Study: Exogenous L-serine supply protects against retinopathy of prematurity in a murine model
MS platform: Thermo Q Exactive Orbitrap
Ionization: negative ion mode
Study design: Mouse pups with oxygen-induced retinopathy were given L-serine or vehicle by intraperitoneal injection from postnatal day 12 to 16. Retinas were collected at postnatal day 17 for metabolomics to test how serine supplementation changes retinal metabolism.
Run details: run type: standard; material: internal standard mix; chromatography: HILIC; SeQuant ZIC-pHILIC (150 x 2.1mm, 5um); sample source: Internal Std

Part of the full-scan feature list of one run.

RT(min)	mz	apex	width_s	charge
1.53	263.1039	1.5e4	10	-
1.53	279.7032	1.2e4	30	-
1.53	252.0880	1.1e4	10	-
1.55	245.1144	2.1e4	53	-
1.55	129.0317	2.0e4	40	-
1.55	148.0865	1.9e4	66	-
1.55	120.0315	1.5e4	28	-
1.55	157.0586	1.4e4	20	-
1.55	167.0348	1.4e4	17	-
1.55	235.9738	1.3e4	8	-
1.55	629.3321	1.3e4	38	-
1.55	187.2402	1.0e4	11	-
1.58	305.1258	1.3e4	13	-
1.58	260.1140	1.2e4	8	-
1.60	109.0505	2.7e4	86	-
1.60	199.0804	2.4e4	119	-
1.60	208.0615	2.1e4	61	-
1.60	284.1253	1.6e4	23	-
1.60	265.1196	1.4e4	40	-
1.60	205.0829	1.3e4	9	-
1.60	117.9273	1.2e4	7	-
1.62	253.1195	2.3e4	60	-
1.62	147.0742	2.0e4	115	-
1.62	207.0107	1.8e4	60	-
1.62	271.1301	1.3e4	9	-
1.62	290.1150	1.1e4	11	-
1.62	137.0260	9.3e3	13	-
1.62	201.0516	9.1e3	9	-
1.64	146.0475	1.2e4	24	-
1.64	127.8958	1.1e4	8	-
1.69	226.0833	3.3e4	78	-
1.69	123.0379	2.8e4	77	-
1.69	105.0319	1.9e4	94	-
1.69	88.5000	1.7e4	24	-
1.69	91.0125	1.5e4	15	-
1.69	157.3336	1.4e4	34	-
1.69	175.0701	9.9e3	8	-
1.71	220.0826	3.5e4	58	-
1.71	244.1191	2.1e4	81	-
1.71	103.0289	1.9e4	41	-
1.71	132.0304	1.6e4	32	-
1.71	156.0302	1.5e4	13	-
1.71	161.0534	1.5e4	36	-
1.71	150.0487	1.4e4	31	-
1.71	280.1304	1.2e4	16	-
1.73	269.1145	3.4e4	72	-
1.73	276.0991	1.3e4	25	-
1.73	192.0957	1.0e4	8	-
1.75	282.1097	3.3e4	62	-
1.75	96.0316	3.0e4	63	-
1.75	149.0705	2.8e4	87	-
1.75	178.0800	2.4e4	44	-
1.75	78.3947	2.3e4	53	-
1.75	232.1191	1.7e4	87	-
1.75	294.1098	1.6e4	36	-
1.75	134.0602	1.5e4	51	-
1.75	242.1147	1.5e4	9	-
1.75	221.9902	1.4e4	8	-
1.75	280.0940	1.4e4	42	-
1.75	238.0721	1.3e4	70	-
1.75	91.0128	1.1e4	27	-
1.77	267.0988	3.5e4	47	-
1.77	214.1085	3.2e4	62	-
1.77	212.0564	3.0e4	94	-
1.77	173.0647	2.8e4	22	-
1.77	124.0583	2.4e4	57	-
1.77	249.0882	2.1e4	53	-
1.77	254.1147	1.9e4	130	-
1.77	202.1084	1.9e4	95	-
1.77	143.0811	1.9e4	63	-
1.77	191.1063	1.8e4	22	-
1.77	214.8314	1.8e4	102	-
1.77	828.4896	1.6e4	8	-
1.77	353.9997	1.6e4	155	-
1.77	83.0103	1.5e4	13	-
1.77	906.2320	1.3e4	17	-
1.77	285.1093	1.3e4	13	-
1.77	100.6945	1.1e4	18	-
1.77	132.0827	1.1e4	9	-
1.80	149.0342	3.7e4	44	-
1.80	156.9391	3.6e4	60	-
1.80	185.0454	3.6e4	139	-
1.80	217.0718	3.5e4	35	-
1.80	139.0610	3.5e4	37	-
1.80	97.0030	3.4e4	9	-
1.80	215.0672	3.4e4	18	-
1.80	137.0706	3.2e4	47	-
1.80	93.0194	3.0e4	7	-
1.80	94.0034	3.0e4	118	-
1.80	136.0137	2.8e4	16	-
1.80	155.0446	2.7e4	10	-
1.80	189.0404	2.7e4	70	-
1.80	203.0672	2.7e4	60	-
1.80	96.0190	2.6e4	20	-
1.80	181.0716	2.6e4	74	-
1.80	124.0138	2.6e4	7	-
1.80	153.0654	2.3e4	89	-
1.80	78.3943	2.2e4	29	-
1.80	163.0498	2.1e4	14	-
1.80	296.1253	2.1e4	74	-
1.80	231.0874	2.0e4	13	-
1.80	69.9262	1.9e4	44	-
1.80	83.0100	1.8e4	134	-
1.80	192.0513	1.8e4	20	-
1.80	273.1094	1.7e4	60	-
1.80	121.0028	1.7e4	24	-
1.80	72.0078	1.6e4	18	-
1.80	158.0583	1.4e4	17	-
1.80	189.0597	1.3e4	18	-
1.80	684.6968	1.2e4	8	-
1.80	254.2194	1.1e4	21	-
1.80	69.9002	1.0e4	13	-
1.82	266.1148	3.4e4	85	-
1.82	96.0442	2.7e4	80	-
1.82	279.1100	1.8e4	132	-
1.82	242.0782	1.2e4	20	-
1.84	94.9958	2.5e4	18	-
1.84	162.0406	2.3e4	51	-
1.84	162.0532	2.0e4	21	-
1.84	83.0374	1.5e4	52	-
1.84	134.9716	1.4e4	20	-
1.86	282.2507	2.9e4	35	-
1.86	82.9528	1.7e4	42	-
1.86	135.9436	1.5e4	13	-
1.86	251.9940	1.4e4	17	-
1.86	256.9598	1.3e4	13	-
1.86	115.9382	9.7e3	12	-
1.88	78.3953	1.7e4	35	-
1.88	92.0129	1.1e4	9	-
1.91	99.0550	2.0e4	107	-
1.91	221.9911	1.6e4	20	-
1.95	196.9705	1.5e4	8	-
1.95	178.9822	1.3e4	24	-
1.95	100.9843	1.3e4	11	-
1.97	129.0905	1.8e4	9	-
1.99	88.5001	1.5e4	55	-
1.99	217.8344	1.1e4	9	-
1.99	172.0865	1.0e4	24	-
2.01	209.0666	8.4e3	13	-
2.04	513.1633	1.8e4	54	-
2.04	209.0567	1.3e4	17	-
2.04	213.0960	1.2e4	58	-
2.04	244.0939	1.1e4	8	-
2.04	194.0557	1.1e4	16	-
2.04	248.1140	8.2e3	10	-
2.06	156.9427	2.1e4	17	-
2.06	111.0379	1.8e4	80	-
2.06	197.9924	1.1e4	20	-
2.08	160.0865	2.3e4	155	-
2.08	201.0515	1.0e4	8	-
2.10	173.0566	2.0e4	41	-
2.10	182.0557	1.2e4	8	-
2.10	84.0208	1.1e4	17	-
2.12	73.0282	2.2e4	73	-
2.12	284.1254	1.9e4	31	-
2.12	121.0280	1.7e4	81	-
2.12	216.0513	1.6e4	26	-
2.12	323.1673	1.4e4	23	-
2.12	254.0783	1.4e4	27	-
2.12	121.0029	1.4e4	40	-
2.12	139.0691	1.3e4	12	-
2.12	279.7041	1.2e4	27	-
2.12	285.1094	1.2e4	8	-
2.12	168.0399	1.1e4	18	-
2.12	906.2336	1.1e4	10	-
2.12	132.0827	1.0e4	31	-
2.15	84.7878	2.1e4	16	-
2.15	132.0295	1.5e4	33	-
2.15	281.1145	1.4e4	42	-
2.15	305.1256	1.4e4	8	-
2.15	265.1195	1.4e4	16	-
2.15	271.0937	1.3e4	12	-
2.15	162.0486	1.3e4	23	-
2.15	117.9272	1.3e4	14	-
2.15	146.0475	1.2e4	10	-
2.15	192.0512	1.2e4	9	-
2.17	134.8634	1.9e4	20	-
2.17	263.1038	1.2e4	17	-
2.17	229.0910	1.1e4	14	-
2.19	276.0992	1.2e4	25	-
2.19	187.1073	1.1e4	17	-
2.21	327.1896	1.7e4	49	-
2.21	205.0828	1.2e4	10	-
2.21	229.1082	9.4e3	18	-
2.23	205.1081	2.2e4	81	-
2.23	258.9198	2.0e4	75	-
2.23	271.1302	1.9e4	18	-
2.23	226.0915	1.9e4	36	-
2.23	162.0407	1.7e4	55	-
2.23	201.0961	1.5e4	50	-
2.23	153.0767	1.4e4	38	-
2.23	91.0125	1.4e4	20	-
2.23	159.0491	1.1e4	10	-
2.23	235.9738	1.1e4	23	-
2.23	313.1739	1.0e4	7	-
2.23	191.1062	1.0e4	14	-
2.23	226.5589	9.4e3	8	-
2.25	134.0595	2.5e4	21	-
2.25	251.9940	9.6e3	8	-
2.28	163.0498	1.4e4	5	-
2.28	167.0347	1.3e4	20	-
2.30	143.0474	1.4e4	36	-
2.30	158.0582	1.1e4	16	-
2.32	163.1114	1.5e4	17	-
2.32	202.0802	1.2e4	10	-
2.36	196.9706	1.3e4	9	-
2.36	82.0479	1.3e4	33	-
2.36	236.0929	1.3e4	20	-
2.36	198.0407	1.2e4	10	-
2.36	161.0534	1.1e4	25	-
2.36	109.0030	1.1e4	9	-
2.36	91.0131	1.1e4	20	-
2.36	163.0802	9.6e3	8	-
2.36	183.0102	8.3e3	6	-
2.38	221.9923	1.8e4	29	-
2.38	88.5003	1.8e4	53	-
2.38	258.0985	1.7e4	54	-
2.38	211.0805	1.6e4	33	-
2.38	157.3336	1.4e4	40	-
2.38	134.9716	1.3e4	41	-
2.38	188.0644	1.3e4	34	-
2.38	629.3320	1.3e4	21	-
2.38	245.0780	9.7e3	6	-
2.38	69.9254	9.5e3	13	-
2.41	271.0938	1.6e4	8	-
2.41	231.0874	1.5e4	20	-
2.41	265.1195	1.4e4	6	-
2.41	83.0431	1.3e4	20	-
2.41	145.0141	1.2e4	29	-
2.41	290.1148	1.2e4	26	-
2.41	256.1192	1.1e4	8	-
2.41	125.0455	9.9e3	27	-
2.41	205.0830	9.1e3	17	-
2.43	128.0338	1.2e4	28	-
2.43	134.8632	1.1e4	9	-
2.43	137.0260	1.1e4	19	-
2.45	97.0030	1.8e4	17	-
2.45	462.3689	1.2e4	9	-
2.45	135.9436	1.2e4	21	-
2.45	192.0957	1.1e4	13	-
2.45	139.0691	9.5e3	9	-
2.47	130.0271	9.4e3	13	-
2.49	83.0374	1.7e4	48	-
2.49	221.9939	1.6e4	19	-
2.49	187.2397	1.2e4	11	-
2.49	72.9918	8.5e3	12	-
2.51	232.1191	1.5e4	8	-
2.51	150.0488	1.4e4	23	-
2.51	221.1030	1.2e4	32	-
2.51	248.0779	9.5e3	11	-
2.54	166.0970	1.1e4	11	-
2.56	234.0983	3.2e4	37	-
2.56	278.1147	3.1e4	29	-
2.56	185.0691	3.1e4	14	-
2.56	202.0797	3.0e4	7	-
2.56	256.0939	3.0e4	8	-
2.58	139.0056	1.7e4	56	-
2.58	258.9200	1.5e4	29	-
2.58	256.9599	1.0e4	28	-
2.58	215.0755	9.9e3	16	-
2.60	246.0984	2.2e4	81	-
2.60	78.3948	1.8e4	55	-
2.60	462.3659	1.5e4	30	-
2.60	906.2286	1.2e4	42	-
2.60	279.7035	1.2e4	21	-
2.60	87.2976	1.1e4	20	-
2.60	193.1081	9.8e3	15	-
2.60	238.0721	9.2e3	13	-
2.63	168.0764	2.4e4	29	-
2.63	123.0379	2.3e4	18	-
2.63	311.2944	1.7e4	51	-
2.63	88.5002	1.7e4	18	-
2.63	178.9823	1.7e4	32	-
2.63	100.6937	1.6e4	25	-
2.63	396.8638	1.6e4	8	-
2.63	100.9843	1.1e4	28	-
2.63	146.0474	9.7e3	8	-
2.65	129.0314	1.1e4	11	-
2.67	107.0553	3.2e4	28	-
2.67	183.0101	1.2e4	24	-
2.70	204.0513	1.2e4	25	-
2.72	84.7856	1.9e4	56	-
2.72	150.9963	1.5e4	31	-
2.72	233.9231	1.4e4	18	-
2.72	69.9264	1.3e4	20	-
2.72	139.0692	1.2e4	8	-
2.72	276.0992	1.2e4	16	-
2.72	186.0851	1.2e4	11	-
2.72	210.9124	1.1e4	7	-
2.72	242.0784	1.1e4	16	-
2.72	145.0392	1.1e4	11	-
2.74	96.9835	1.8e4	66	-
2.74	103.0386	1.2e4	15	-
2.77	293.1784	1.6e4	15	-
2.77	217.8346	1.2e4	9	-
2.79	117.9273	1.3e4	16	-
2.81	267.2318	1.7e4	123	-
2.81	299.1476	1.7e4	34	-
2.81	212.8333	1.7e4	66	-
2.81	221.9962	1.6e4	15	-
2.81	93.0194	1.4e4	18	-
2.81	82.9529	1.4e4	38	-
2.81	206.1034	1.1e4	10	-
2.83	257.2385	2.7e4	9	-
2.83	84.7851	1.8e4	7	-
2.83	313.1742	1.5e4	19	-
2.83	157.3332	1.5e4	52	-
2.83	309.1519	1.5e4	15	-
2.83	74.0235	1.5e4	44	-
2.83	353.1990	1.3e4	9	-
2.83	136.8614	1.2e4	7	-
2.83	323.1676	1.1e4	11	-
2.83	273.1095	9.2e3	17	-
2.83	271.0938	8.7e3	11	-
2.83	90.9700	8.4e3	7	-
2.85	277.0005	3.3e4	17	-
2.85	233.1534	3.2e4	23	-
2.85	313.0773	1.9e4	12	-
2.85	233.9834	1.8e4	58	-
2.85	69.9260	1.7e4	101	-
2.85	174.0851	1.6e4	26	-
2.85	311.2943	1.6e4	36	-
2.85	134.8648	1.6e4	12	-
2.85	239.2004	1.4e4	10	-
2.85	127.8958	1.4e4	14	-
2.85	83.0431	1.3e4	15	-
2.85	132.9280	1.3e4	14	-
2.85	82.0479	1.2e4	18	-
2.85	260.9598	9.0e3	9	-
2.88	277.1434	3.7e4	15	-
2.88	130.9297	3.4e4	15	-
2.88	197.9657	3.3e4	68	-
2.88	248.9574	2.0e4	15	-
2.88	251.9941	1.4e4	25	-
2.88	194.9472	1.2e4	9	-
2.88	184.0695	1.0e4	10	-
2.91	194.9724	3.1e4	16	-
2.91	96.9343	2.1e4	14	-
2.91	199.9257	1.9e4	8	-
2.91	204.9334	1.6e4	42	-
2.91	188.0645	1.2e4	20	-
2.93	449.1488	2.2e4	10	-
2.93	447.1334	1.7e4	8	-
2.93	242.9078	1.5e4	10	-
2.93	297.0457	1.4e4	6	-
2.93	225.1847	1.4e4	17	-
2.93	224.0266	1.4e4	9	-
2.93	209.1534	1.3e4	11	-
2.93	100.6930	1.3e4	52	-
2.96	134.8633	2.7e4	19	-
2.96	223.7971	2.2e4	16	-
2.96	99.0010	2.1e4	11	-
2.96	277.1796	1.8e4	6	-
2.96	104.0162	1.8e4	10	-
2.96	210.9242	1.6e4	12	-
2.96	121.9891	1.6e4	8	-
2.96	197.1533	1.3e4	6	-
2.96	156.0300	1.0e4	20	-
2.96	207.8640	9.9e3	11	-
2.99	207.1375	2.5e4	10	-
2.99	295.1538	2.2e4	6	-
2.99	249.1484	2.1e4	19	-
2.99	356.1701	2.1e4	6	-
2.99	221.7993	1.6e4	18	-
2.99	241.1797	1.5e4	6	-
2.99	226.0913	1.3e4	12	-
2.99	211.0804	1.0e4	12	-
2.99	171.0297	9.9e3	13	-
3.02	358.8990	2.3e4	7	-
3.02	78.3942	2.0e4	38	-
3.02	85.0394	1.7e4	63	-
3.02	267.2318	1.6e4	23	-
3.02	188.0200	1.4e4	14	-
3.02	243.1953	1.4e4	15	-
3.04	271.9539	3.3e4	11	-
3.04	138.0181	2.5e4	8	-
3.04	143.0811	1.4e4	30	-
3.04	109.0597	1.0e4	11	-
3.06	199.0889	1.5e4	6	-
3.06	296.1255	1.1e4	13	-
3.08	96.0190	1.4e4	32	-
3.11	192.0811	3.1e4	9	-
3.11	263.0464	2.4e4	8	-
3.11	116.0525	2.4e4	8	-
3.11	162.9804	1.9e4	6	-
3.11	196.9706	1.8e4	54	-
3.11	162.0293	1.7e4	26	-
3.11	228.0989	1.6e4	22	-
3.11	105.0318	1.5e4	35	-
3.11	202.1084	1.5e4	33	-
3.11	150.9964	1.4e4	13	-
3.11	828.4776	1.3e4	6	-
3.11	235.0724	1.3e4	18	-
3.11	187.2396	9.9e3	8	-
3.13	256.0940	1.3e4	20	-
3.15	68.9945	2.2e4	5	-
3.15	173.1169	2.1e4	5	-
3.15	144.0188	1.2e4	20	-
3.17	185.0732	3.5e4	12	-
3.17	111.9360	1.8e4	8	-
